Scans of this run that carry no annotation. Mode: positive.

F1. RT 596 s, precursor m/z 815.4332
363.157;2
387.217;2
395.182;6
397.198;43
398.201;10
409.198;11
410.203;3
427.210;2
441.224;100
442.228;25
443.231;4
459.198;4
491.226;3
815.434;6

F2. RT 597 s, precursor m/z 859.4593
409.198;11
410.201;3
441.224;100
442.227;24
443.230;4
859.460;7

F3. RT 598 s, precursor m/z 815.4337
163.147;2
329.212;2
387.216;4
395.184;7
397.198;32
398.202;7
409.198;12
410.201;3
427.208;3
441.224;100
442.229;22
443.230;4
459.200;2
491.225;3
815.433;5

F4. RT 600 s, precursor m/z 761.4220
329.211;5
343.188;100
344.191;19
345.194;3
409.199;10
410.203;3
441.225;75
442.228;16
443.232;3
761.424;13

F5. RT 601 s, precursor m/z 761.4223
329.211;6
343.188;100
344.191;20
345.196;3
409.199;13
410.201;3
441.225;71
442.227;16
443.227;3
761.424;12

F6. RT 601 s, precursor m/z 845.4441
387.217;5
397.198;3
409.199;11
410.202;3
419.242;4
427.209;31
428.213;7
429.189;4
429.225;14
430.228;3
441.225;100
442.228;22
443.233;3
845.446;2

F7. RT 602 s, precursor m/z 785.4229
329.212;4
365.230;3
367.188;15
368.192;3
387.217;3
409.198;14
410.202;3
441.225;100
442.228;26
443.232;4
785.424;8

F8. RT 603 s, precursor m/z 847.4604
397.198;5
409.198;10
410.202;2
427.209;16
428.213;3
429.190;3
429.224;24
430.228;5
441.224;100
442.228;25
443.230;3
847.460;5

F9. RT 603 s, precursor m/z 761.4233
329.210;11
343.188;100
344.191;19
397.199;9
398.201;4
409.199;11
429.226;11
430.227;6
441.224;76
442.228;15
443.231;4
761.424;13

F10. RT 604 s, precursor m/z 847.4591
207.026;2
397.198;6
409.199;11
410.202;2
427.209;6
429.224;27
430.228;7
441.224;100
442.228;26
443.231;4
847.461;5

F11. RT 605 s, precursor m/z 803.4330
207.026;4
237.036;3
397.198;100
398.202;22
399.205;3
427.209;5
429.225;51
430.228;12
441.225;3
803.436;4

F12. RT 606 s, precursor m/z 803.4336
207.026;5
237.037;4
397.198;100
398.202;24
399.205;3
427.210;3
429.224;54
430.228;13
431.230;2
803.434;5

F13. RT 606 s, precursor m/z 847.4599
207.026;2
397.198;7
409.199;10
410.202;3
427.210;3
429.224;33
430.229;8
441.225;100
442.228;28
443.232;5
847.462;6

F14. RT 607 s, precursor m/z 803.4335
207.026;4
237.037;4
397.198;100
398.202;24
399.205;3
427.210;2
429.225;55
430.228;14
431.231;2
803.434;4

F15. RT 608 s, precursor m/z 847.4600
375.217;2
397.198;8
409.199;10
410.202;3
427.208;2
429.225;33
430.228;8
441.224;100
442.228;26
443.231;4
445.200;2
847.460;6

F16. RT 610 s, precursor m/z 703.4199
137.132;4
139.038;13
177.054;4
177.163;3
179.070;23
180.073;2
205.086;9
329.211;100
330.214;22
331.217;3
375.216;13
376.221;3

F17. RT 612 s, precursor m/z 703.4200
137.132;3
139.039;13
177.054;4
177.163;3
179.070;22
180.073;2
205.086;10
329.211;100
330.214;21
331.217;3
375.217;12
376.220;3

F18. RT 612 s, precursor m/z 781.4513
177.164;3
225.076;2
251.092;3
279.123;2
325.181;3
357.206;13
358.210;3
375.217;100
376.220;22
377.223;3
405.227;5

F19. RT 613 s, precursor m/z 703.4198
137.132;3
139.039;14
177.054;4
177.163;3
179.070;22
180.073;2
205.086;10
329.211;100
330.214;22
331.218;2
375.217;12
376.221;3

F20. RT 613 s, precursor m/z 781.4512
163.148;2
177.164;4
251.092;3
279.122;2
325.179;4
357.206;13
358.210;3
375.216;100
376.220;22
377.223;3
405.227;4

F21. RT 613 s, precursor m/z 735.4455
137.132;3
139.039;13
177.054;3
177.163;2
179.070;20
191.180;2
205.086;9
329.211;100
330.215;22
331.217;3
375.217;13
376.221;3
397.199;2

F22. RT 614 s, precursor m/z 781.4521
137.132;2
177.163;4
225.075;2
251.092;3
325.180;3
357.206;13
358.210;3
375.216;100
376.220;24
377.223;4
394.189;2
405.227;4

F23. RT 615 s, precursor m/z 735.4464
137.132;3
139.039;14
177.054;4
177.163;3
179.070;20
180.073;2
191.180;2
205.086;8
329.211;100
330.214;22
331.218;2
375.217;12
376.220;3
397.199;3

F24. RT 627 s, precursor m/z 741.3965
179.070;3
329.212;10
330.213;5
331.224;5
367.188;23
368.191;5
375.217;8
376.219;3
397.198;100
398.202;21
399.204;4
741.397;6

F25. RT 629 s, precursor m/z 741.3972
179.070;4
329.211;9
330.215;5
331.223;3
367.188;20
368.192;5
375.216;7
376.219;2
397.198;100
398.202;21
399.206;3
741.398;6

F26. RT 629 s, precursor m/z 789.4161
329.212;4
367.187;7
375.215;8
383.183;4
397.199;100
398.201;22
399.206;5
413.173;17
414.182;3
414.224;3
415.209;56
416.212;11
417.225;6
429.225;5
786.458;3
787.461;3
789.419;3

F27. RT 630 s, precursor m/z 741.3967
179.070;3
329.211;9
330.214;6
331.223;2
367.187;24
368.192;4
375.215;4
397.198;100
398.202;23
399.206;4
413.195;3
741.397;6

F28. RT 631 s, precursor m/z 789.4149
329.211;5
367.188;8
375.216;4
383.181;5
385.250;3
397.199;100
398.202;26
399.208;5
413.176;9
414.226;3
415.209;37
416.212;9
417.223;3
429.223;5
786.458;4
787.465;3

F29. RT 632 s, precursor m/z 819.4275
329.212;5
397.198;100
398.202;23
399.209;4
411.215;7
413.193;26
414.198;6
415.208;19
416.212;4
427.209;11
428.214;3
429.225;33
430.228;9
441.226;7
442.223;8
445.219;11
472.231;4
819.431;4

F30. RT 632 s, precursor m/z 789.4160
329.212;4
367.188;17
383.183;15
385.248;4
397.199;100
398.202;22
399.208;5
413.191;10
415.208;28
416.212;7
427.210;4
429.224;6
445.218;4
461.214;3
786.457;5
789.423;3

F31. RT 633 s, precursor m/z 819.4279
329.211;9
383.182;6
397.198;100
398.202;26
399.205;5
411.215;11
413.193;40
414.197;10
415.209;21
416.211;6
427.210;17
428.213;5
429.225;51
430.228;12
441.228;7
442.224;6
445.221;11
446.222;5
472.231;6

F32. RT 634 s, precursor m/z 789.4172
329.211;9
367.188;25
368.191;7
383.183;42
384.187;7
385.248;7
397.198;100
398.201;31
399.211;8
413.192;12
415.209;32
416.213;9
427.208;8
429.226;12
442.224;5
445.220;10
786.459;8
787.460;5
789.417;5

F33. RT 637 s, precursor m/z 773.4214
176.007;4
329.210;12
367.188;100
368.191;21
383.182;13
397.198;76
398.202;18
413.193;11
427.209;24
428.211;5
429.224;56
430.228;12
443.202;5
445.218;16
771.408;5
773.425;7

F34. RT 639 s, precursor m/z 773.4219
176.008;4
329.211;8
356.221;5
367.188;100
368.191;22
369.197;3
383.183;6
385.198;4
397.198;35
398.202;10
413.193;6
427.208;15
428.213;5
429.224;51
430.228;12
431.232;4
443.203;4
445.219;8
773.425;7

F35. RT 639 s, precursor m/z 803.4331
329.210;3
349.201;4
367.188;2
371.182;3
381.203;3
383.183;5
397.198;100
398.201;23
399.209;6
413.193;4
415.209;3
427.208;8
429.224;22
430.227;5
803.436;2

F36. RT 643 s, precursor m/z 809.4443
327.193;4
329.211;5
349.200;4
356.223;5
371.182;60
372.187;12
389.193;3
397.198;11
398.201;4
399.211;3
401.194;4
403.209;31
404.212;6
427.209;10
428.215;3
428.239;4
429.225;100
430.227;26
431.230;4
433.219;2
809.444;6

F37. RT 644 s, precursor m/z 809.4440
327.194;3
329.212;3
349.202;4
350.205;2
356.223;2
371.183;48
372.185;12
389.195;2
397.199;7
398.203;3
403.209;26
404.212;6
427.208;10
428.215;2
428.240;5
429.224;100
430.228;28
431.232;4
809.444;6

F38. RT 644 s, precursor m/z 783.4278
325.179;3
327.194;8
329.211;4
353.172;3
356.222;4
359.221;5
367.188;3
371.182;100
372.185;21
373.190;4
375.216;7
381.203;9
389.195;3
397.198;5
403.209;57
404.212;11
405.219;3
429.225;5
783.429;9

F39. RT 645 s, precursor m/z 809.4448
327.194;2
329.212;4
349.201;3
350.205;2
356.222;3
371.182;51
372.187;9
389.192;3
397.198;6
398.202;2
403.209;24
404.213;6
427.208;10
428.216;2
428.240;5
429.225;100
430.229;24
431.230;5
809.444;6

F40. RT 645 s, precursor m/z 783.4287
327.194;8
329.211;3
353.170;2
356.220;3
359.222;4
371.182;100
372.186;21
373.190;3
375.218;5
381.205;6
389.194;4
397.198;3
403.209;53
404.212;12
429.223;6
783.428;10

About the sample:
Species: Ircinia (sponge)
Preparation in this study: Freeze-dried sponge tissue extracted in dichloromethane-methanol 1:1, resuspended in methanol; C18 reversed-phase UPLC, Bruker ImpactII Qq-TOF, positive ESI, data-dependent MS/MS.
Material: frozen sponge tissue
Setting: Solomon Islands
Method: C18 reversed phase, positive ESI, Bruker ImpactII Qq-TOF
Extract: dichloromethane-methanol (1:1)
Study: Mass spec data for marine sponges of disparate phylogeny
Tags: Marine sponge, Natural products
